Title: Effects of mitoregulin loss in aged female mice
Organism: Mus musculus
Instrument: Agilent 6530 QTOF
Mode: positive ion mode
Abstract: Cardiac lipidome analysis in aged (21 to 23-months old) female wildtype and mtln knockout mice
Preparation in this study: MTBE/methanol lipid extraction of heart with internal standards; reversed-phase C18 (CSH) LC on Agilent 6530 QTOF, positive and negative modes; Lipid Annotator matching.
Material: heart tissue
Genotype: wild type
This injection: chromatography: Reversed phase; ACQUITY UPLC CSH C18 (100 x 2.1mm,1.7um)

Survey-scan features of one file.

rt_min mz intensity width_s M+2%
0.84 364.251 4.1e3 4 -
0.84 1095.741 3.9e3 12 -
0.84 542.243 2.9e3 9 -
0.84 284.184 2.8e3 6 -
0.84 472.258 2.5e3 9 -
0.84 794.585 2.3e3 6 -
0.84 337.572 2.2e3 9 -
0.84 541.359 2.1e3 6 -
0.84 655.429 2.1e3 6 -
0.84 353.754 2.0e3 5 -
0.84 1089.671 1.8e3 4 -
0.85 330.227 1.2e4 8 -
0.85 750.526 3.0e3 18 -
0.85 333.164 2.6e3 6 -
0.85 444.745 2.5e3 11 -
0.85 794.581 2.4e3 9 -
0.85 493.265 2.4e3 6 -
0.85 428.306 2.3e3 13 -
0.85 327.048 2.1e3 6 -
0.86 365.920 1.9e4 15 -
0.86 535.824 1.1e4 16 -
0.86 337.106 5.9e3 11 -
0.86 670.406 5.8e3 18 -
0.86 321.129 5.5e3 13 -
0.86 1064.566 3.9e3 6 -
0.86 409.245 3.9e3 9 -
0.86 310.204 3.0e3 12 -
0.86 258.185 3.0e3 7 -
0.86 307.212 2.9e3 8 -
0.86 1070.636 2.7e3 10 -
0.86 402.285 2.7e3 7 -
0.86 299.149 2.5e3 6 -
0.86 447.608 2.5e3 10 -
0.86 507.320 2.3e3 6 -
0.86 572.271 2.1e3 4 -
0.86 299.698 2.0e3 8 -
0.87 920.525 1.9e4 6 22
0.87 926.594 1.7e4 12 19
0.87 757.448 1.7e4 10 12
0.87 404.268 1.5e4 15 -
0.87 781.389 1.4e4 9 17
0.87 342.877 8.1e3 15 -
0.87 263.687 6.2e3 13 -
0.87 586.366 5.8e3 4 -
0.87 209.058 4.9e3 11 -
0.87 125.015 4.5e3 10 -
0.87 904.550 4.4e3 8 -
0.87 876.500 3.9e3 6 -
0.87 406.292 3.9e3 24 -
0.87 700.412 3.0e3 13 -
0.87 321.894 2.8e3 11 -
0.87 126.103 2.2e3 8 -
0.87 925.433 2.1e3 4 -
0.87 427.301 2.1e3 4 -
0.87 255.099 2.0e3 8 -
0.87 1151.729 2.0e3 4 -
0.87 252.680 2.0e3 6 -
0.87 511.859 1.9e3 6 -
0.87 412.771 1.9e3 11 -
0.89 838.543 2.7e4 10 22
0.89 165.048 1.6e4 8 -
0.89 207.057 1.5e4 8 -
0.89 549.378 1.0e4 16 -
0.89 428.230 8.7e3 10 -
0.89 379.229 8.5e3 11 -
0.89 329.064 4.2e3 8 -
0.89 165.100 3.5e3 9 -
0.89 549.880 3.3e3 16 -
0.89 765.417 3.1e3 11 -
0.89 288.218 3.0e3 10 -
0.89 408.270 2.8e3 8 -
0.89 405.279 2.7e3 9 -
0.89 888.476 2.4e3 6 -
0.89 159.065 2.4e3 6 -
0.89 296.183 2.3e3 6 -
0.89 365.232 1.9e3 4 -
0.90 468.200 2.5e4 6 -
0.90 611.392 1.6e4 12 31
0.90 576.371 1.5e4 14 -
0.90 388.245 8.6e3 12 -
0.90 1195.756 7.4e3 11 32
0.90 405.796 7.0e3 23 -
0.90 887.476 4.7e3 12 -
0.90 670.907 4.2e3 17 -
0.90 308.136 3.1e3 9 -
0.90 251.113 2.7e3 5 -
0.90 334.235 2.5e3 6 -
0.90 264.707 2.4e3 18 -
0.90 181.063 2.3e3 9 -
0.91 399.594 1.8e4 17 -
0.91 421.271 1.3e4 11 -
0.91 342.264 1.1e4 10 -
0.91 612.242 9.6e3 7 -
0.91 620.397 8.4e3 16 -
0.91 279.197 8.0e3 9 -
0.91 452.234 7.0e3 5 -
0.91 237.105 4.9e3 12 -
0.91 511.385 4.1e3 5 -
0.91 447.276 4.1e3 15 -
0.91 422.266 3.5e3 6 -
